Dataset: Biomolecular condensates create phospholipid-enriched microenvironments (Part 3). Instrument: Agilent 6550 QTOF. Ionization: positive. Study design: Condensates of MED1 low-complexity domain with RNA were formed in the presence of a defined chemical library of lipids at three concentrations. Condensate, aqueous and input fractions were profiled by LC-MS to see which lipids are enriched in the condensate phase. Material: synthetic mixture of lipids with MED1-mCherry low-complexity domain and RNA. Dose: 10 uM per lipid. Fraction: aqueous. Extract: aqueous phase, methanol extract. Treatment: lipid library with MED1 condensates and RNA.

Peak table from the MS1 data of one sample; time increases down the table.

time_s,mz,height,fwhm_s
518,259.191,1.2e4,54
518,195.137,1.2e4,25
518,663.455,1.2e4,66
518,273.208,1.1e4,72
518,273.180,1.0e4,69
518,207.066,8.7e3,19
519,149.060,1.0e4,70
519,355.258,9.9e3,9
520,219.138,2.4e4,113
520,173.056,1.9e4,18
520,252.240,1.6e4,81
520,165.055,1.4e4,68
520,297.279,1.4e4,79
520,286.240,8.6e3,29
521,238.145,3.5e4,122
521,354.232,2.3e4,121
521,263.235,2.0e4,113
521,335.331,1.9e4,99
521,775.593,1.8e4,58
521,299.258,1.7e4,82
521,276.195,1.3e4,76
521,583.415,1.3e4,37
521,225.149,1.2e4,71
521,489.133,8.1e3,19
522,227.200,2.7e4,140
522,269.248,2.2e4,118
522,220.170,1.9e4,95
522,777.546,1.9e4,14
522,254.175,1.6e4,87
522,585.431,1.4e4,47
522,246.172,9.0e3,48
522,192.102,7.8e3,26
523,353.235,3.5e4,148
523,213.185,2.9e4,142
523,241.216,2.5e4,137
523,196.170,2.4e4,75
523,312.222,2.2e4,92
523,307.300,2.0e4,98
523,285.242,1.7e4,98
523,171.138,1.3e4,80
523,341.307,1.3e4,35
523,250.988,1.1e4,41
523,311.294,1.0e4,69
523,342.294,9.4e3,49
523,372.310,9.2e3,7
523,228.232,8.4e3,20
523,322.294,7.0e3,13
524,321.315,2.9e4,122
524,350.244,2.3e4,47
524,255.232,2.2e4,117
524,922.010,1.9e4,88
524,154.087,1.8e4,81
524,267.195,1.0e4,41
524,243.166,1.0e4,60
524,229.144,1.0e4,50
524,326.232,9.7e3,49
524,300.245,9.2e3,63
524,245.176,9.0e3,47
524,453.403,8.9e3,45
524,181.123,8.2e3,46
524,109.101,7.5e3,45
525,202.180,2.5e4,11
525,674.463,1.8e4,74
525,209.189,1.6e4,85
525,241.182,1.6e4,86
525,327.290,1.5e4,58
525,239.156,1.4e4,13
525,227.166,1.2e4,73
525,309.199,1.2e4,33
525,229.180,1.0e4,69
525,325.274,1.0e4,71
525,262.888,1.0e4,10
525,483.415,9.4e3,49
525,142.938,7.8e3,7
525,225.185,7.3e3,43
525,204.123,6.8e3,5
525,236.201,6.7e3,17
525,308.280,6.2e3,11
526,338.342,1.7e4,85
526,210.114,1.3e4,37
526,212.171,1.3e4,74
526,239.164,1.3e4,17
526,764.375,1.2e4,10
526,195.132,1.1e4,12
526,252.160,1.1e4,47
526,286.236,9.8e3,15
526,308.115,8.2e3,11
526,253.215,8.2e3,45
526,223.169,7.2e3,36
526,253.180,7.1e3,34
526,346.256,6.3e3,7
527,237.222,3.2e4,149
527,742.394,2.3e4,10
527,271.200,2.0e4,85
527,199.169,2.0e4,106
527,235.058,1.9e4,14
527,283.263,1.4e4,86
527,243.195,1.2e4,75
527,256.264,1.1e4,71
527,644.427,1.1e4,9
527,114.066,9.9e3,8
527,328.281,9.4e3,30
527,219.100,9.1e3,12
527,217.082,8.5e3,16
527,328.217,8.3e3,45
527,292.226,7.6e3,46
527,288.212,7.3e3,5
527,169.089,7.3e3,8
527,205.159,6.9e3,29
527,153.093,6.3e3,12
527,558.100,6.1e3,17
528,224.129,3.1e4,138
528,185.154,1.7e4,85
528,374.363,1.5e4,12
528,249.221,1.4e4,81
528,356.310,9.8e3,22
528,279.269,7.9e3,38
528,316.243,7.8e3,20
528,286.273,7.6e3,13
528,400.335,7.5e3,16
528,548.395,7.5e3,9
528,281.175,6.9e3,20
528,297.207,6.8e3,25
528,341.198,6.3e3,7
528,308.300,6.1e3,10
529,257.184,1.5e4,80
529,271.227,1.5e4,79
529,329.278,1.4e4,37
529,399.355,1.3e4,72
529,234.186,1.0e4,66
529,239.140,9.2e3,15
529,194.118,9.2e3,48
529,372.345,8.4e3,10
529,280.162,6.5e3,10
529,392.288,6.1e3,6
530,355.296,3.1e4,100
530,813.574,3.1e4,16
530,363.163,2.5e4,8
530,313.274,1.8e4,103
530,281.136,1.7e4,13
530,148.061,1.5e4,18
530,219.175,8.1e3,46
530,201.149,6.6e3,26
530,274.201,5.7e3,10
531,287.196,1.8e4,79
531,399.248,1.2e4,67
531,224.165,1.2e4,76
531,277.104,9.7e3,10
531,314.263,9.2e3,21
531,340.231,7.2e3,41
531,396.258,6.7e3,38
532,306.130,2.9e4,30
532,359.253,1.8e4,79
532,238.224,8.1e3,28
532,359.008,7.1e3,7
532,244.194,6.2e3,25
532,388.297,5.5e3,9
533,510.320,3.3e4,11
533,379.250,2.6e4,18
533,185.092,1.7e4,16
533,349.306,9.5e3,28
533,343.226,8.3e3,37
533,526.435,6.1e3,25
533,111.054,5.6e3,6
534,575.551,3.0e4,14
534,346.333,2.7e4,13
534,102.055,1.9e4,17
534,373.269,1.7e4,72
534,406.014,1.3e4,11
534,571.122,9.4e3,6
534,600.137,6.4e3,6
534,525.964,6.3e3,7
534,609.086,6.2e3,8
534,304.300,6.2e3,10
534,214.122,6.1e3,12
535,123.100,2.6e4,87
535,383.327,2.4e4,93
535,574.539,1.5e4,14
535,385.340,1.4e4,71
535,302.039,1.2e4,12
535,317.208,8.9e3,47
535,290.284,7.3e3,12
535,847.634,6.3e3,40
536,329.245,3.0e4,91
536,833.655,2.1e4,64
536,561.534,2.0e4,15
536,343.294,1.5e4,44
536,745.420,1.3e4,20
536,439.389,1.2e4,66
536,195.137,1.1e4,34
536,284.128,9.4e3,6
536,330.258,8.3e3,48
536,42.033,7.7e3,16
536,338.239,7.6e3,32
536,248.237,6.4e3,41
536,197.120,6.3e3,10
536,571.519,5.9e3,7
536,184.047,5.8e3,8
536,235.133,5.8e3,19
536,169.092,5.8e3,18
536,190.093,5.6e3,7
536,331.258,5.2e3,9
537,441.369,1.6e4,71
537,865.645,1.2e4,67
537,612.093,1.2e4,10
537,799.558,1.2e4,16
537,356.315,1.0e4,30
537,231.159,8.2e3,46
537,410.219,7.8e3,11
537,770.475,7.5e3,9
537,485.395,7.1e3,42
537,781.491,6.9e3,6
537,288.211,6.8e3,8
537,475.273,6.5e3,41
538,573.536,3.2e4,15
538,262.180,1.5e4,59
538,849.649,1.1e4,49
538,358.288,9.3e3,50
538,426.214,8.5e3,11
538,370.322,8.3e3,9
538,233.190,7.8e3,44
538,299.197,7.4e3,14
538,194.154,7.3e3,34
538,397.306,7.1e3,32
538,645.498,6.4e3,22
538,497.466,6.1e3,20
538,512.499,5.3e3,5
539,327.263,3.2e4,111
539,369.311,2.9e4,88
539,299.232,2.8e4,100
539,258.243,1.7e4,13
539,413.371,1.3e4,63
539,634.076,1.3e4,9
539,230.143,8.5e3,45
539,565.083,7.9e3,22
539,83.060,7.3e3,17
539,614.090,5.8e3,6
540,215.080,2.2e4,30
540,261.168,9.7e3,47
540,197.154,9.2e3,60
540,866.648,7.7e3,44
540,227.065,7.0e3,7
540,149.009,6.8e3,6
541,343.259,3.0e4,75
541,313.246,3.0e4,116
541,220.093,2.7e4,26
541,285.216,2.4e4,104
541,455.384,1.5e4,69
541,543.488,1.3e4,15
541,261.144,1.2e4,14
541,468.967,1.0e4,7
541,203.149,9.1e3,47
541,214.145,8.9e3,44
541,332.321,8.8e3,12
541,288.208,8.0e3,16
541,263.136,6.0e3,4
541,663.090,5.9e3,4
542,357.275,3.0e4,93
542,60.063,1.9e4,78
542,353.260,1.9e4,23
542,835.587,1.6e4,16
542,425.373,1.4e4,69
542,291.012,1.2e4,11
542,469.400,1.2e4,64
542,154.123,1.0e4,46
542,359.290,9.5e3,47
542,441.404,9.1e3,45
542,276.268,7.7e3,46
542,384.338,7.6e3,26
542,329.096,7.3e3,9
542,366.239,7.2e3,42
542,302.231,6.5e3,6
542,481.435,5.9e3,25
542,438.380,5.5e3,11
542,340.083,4.8e3,7
543,118.050,2.4e4,40
543,373.306,9.6e3,49
543,389.264,7.2e3,41
543,401.212,6.8e3,43
543,120.066,6.8e3,8
543,329.209,6.7e3,19
544,341.280,2.8e4,107
544,618.087,7.3e3,6
545,399.322,2.4e4,88
545,357.310,1.5e4,71
545,650.440,1.2e4,11
545,474.961,1.1e4,8
545,355.255,1.0e4,27
545,455.418,7.4e3,44
545,452.482,7.3e3,8
545,664.458,6.4e3,14
545,427.281,6.1e3,7
546,413.337,2.5e4,83
546,376.994,2.1e4,10
546,387.285,1.8e4,74
546,647.102,1.0e4,8
546,371.256,1.0e4,24
546,443.264,9.6e3,8
546,734.995,9.3e3,5
546,267.206,7.8e3,11
546,409.271,7.7e3,45
546,485.431,7.5e3,42
546,476.958,6.4e3,6
546,377.336,6.3e3,28
547,402.235,2.7e4,11
547,301.214,2.5e4,100
547,304.286,2.2e4,16
547,709.016,2.0e4,14
547,711.014,2.0e4,8
547,407.190,1.8e4,9
547,380.989,1.0e4,7
547,331.223,9.6e3,50
547,730.998,9.5e3,7
547,715.010,9.3e3,6
547,732.995,9.1e3,6
547,649.100,6.8e3,6
547,199.138,6.6e3,6
547,510.393,6.2e3,6
548,385.306,2.8e4,94
548,515.457,1.9e4,14
548,364.099,1.5e4,8
548,363.322,1.3e4,66
548,253.044,1.2e4,6
548,378.991,1.1e4,9
548,356.325,1.0e4,13
548,314.262,8.2e3,22
548,262.252,8.1e3,24
548,345.275,7.7e3,44
548,245.127,6.7e3,24
549,264.196,1.6e4,27
549,327.297,1.3e4,12
549,381.240,1.2e4,66
549,387.321,9.1e3,46
549,400.329,8.6e3,27
549,443.383,6.1e3,42
549,415.243,5.5e3,24
550,339.229,2.4e4,101
550,704.022,1.4e4,14
550,306.077,1.0e4,9
550,727.002,9.9e3,10
550,424.451,9.6e3,16
550,385.131,8.7e3,45
550,491.458,8.6e3,8
550,403.240,7.5e3,6
550,482.406,7.4e3,41
550,453.437,5.2e3,5
550,371.290,3.1e4,104
550,705.019,2.5e4,14
550,474.269,2.5e4,102
550,401.301,1.9e4,73
550,367.224,1.5e4,69
550,396.420,1.4e4,19
550,449.338,1.3e4,68
550,355.330,1.2e4,36
550,725.004,9.9e3,14
550,344.264,9.1e3,9
550,372.001,8.6e3,16
550,489.442,8.3e3,10
550,789.446,8.0e3,20
550,468.968,7.9e3,17
550,821.572,6.8e3,9
550,302.230,6.5e3,12
550,723.513,5.9e3,41
550,214.123,5.9e3,20
550,428.366,5.9e3,26
550,442.380,5.7e3,8
552,427.353,1.9e4,77
552,415.317,1.5e4,71
552,152.107,1.2e4,47
552,457.361,1.0e4,49
552,180.138,7.3e3,28
552,367.257,7.0e3,7
552,642.111,6.7e3,12
552,375.249,6.2e3,39
552,276.161,5.8e3,20
552,370.259,3.2e4,132
552,482.361,2.8e4,12
552,429.368,9.5e3,47
552,415.352,7.8e3,42
552,384.381,6.7e3,9
552,199.134,6.5e3,17
552,425.406,6.4e3,28
552,415.282,5.6e3,28
554,722.510,1.9e4,79
554,411.358,1.7e4,80
554,163.076,1.0e4,43
554,796.992,9.3e3,10
554,471.379,8.8e3,45
554,286.241,7.6e3,21
554,426.428,6.7e3,8
555,701.022,3.4e4,11
555,401.263,2.7e4,22
555,721.007,1.9e4,14
555,814.501,1.2e4,10
555,525.021,1.0e4,8
555,794.996,1.0e4,11
555,643.106,9.3e3,13
555,708.019,7.9e3,11
555,710.017,7.5e3,14
555,426.390,6.7e3,16
